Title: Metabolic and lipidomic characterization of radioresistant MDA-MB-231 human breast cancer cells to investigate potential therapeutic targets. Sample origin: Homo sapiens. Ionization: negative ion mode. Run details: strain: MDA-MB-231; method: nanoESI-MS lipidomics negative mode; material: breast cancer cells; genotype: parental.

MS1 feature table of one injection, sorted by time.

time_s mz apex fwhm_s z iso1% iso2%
28 776.8 2.4e3 1 - - -
28 807.5 5.2e3 1 - - -
28 748.5 4.9e3 7 - - -
28 590.0 4.1e3 8 - - -
28 576.1 3.7e3 8 - - -
28 550.4 3.3e3 5 - - -
28 630.8 3.1e3 7 - - -
28 1064.6 2.9e3 7 - - -
28 507.1 2.8e3 2 - - -
28 746.5 2.6e3 6 - - -
28 750.5 2.6e3 5 - - -
28 1087.2 2.4e3 2 - - -
28 560.1 4.7e3 14 - - -
28 592.1 4.6e3 3 - - -
28 566.6 4.4e3 2 - - -
28 595.8 3.8e3 2 - - -
28 838.4 2.4e3 3 - - -
29 582.8 5.6e3 5 - - -
29 810.6 3.8e3 7 - - -
29 597.3 3.7e3 11 - - -
29 1062.7 2.8e3 13 - - -
29 783.3 2.4e3 3 - - -
29 597.7 2.4e3 3 - - -
29 612.2 5.1e3 11 - - -
29 534.2 3.7e3 4 - - -
29 1066.0 3.3e3 9 - - -
29 1066.5 2.8e3 8 - - -
29 758.7 2.7e3 2 - - -
29 721.6 2.4e3 3 - - -
29 536.1 6.7e3 8 - - -
29 785.3 5.6e3 2 - - -
29 758.3 5.0e3 17 - - -
29 578.2 4.8e3 3 - - -
29 762.3 2.9e3 7 - - -
29 757.5 2.7e3 3 - - -
29 617.7 2.7e3 1 - - -
29 508.0 2.5e3 7 - - -
29 614.1 3.7e3 11 - - -
29 766.5 2.8e3 4 - - -
29 1014.5 2.6e3 5 - - -
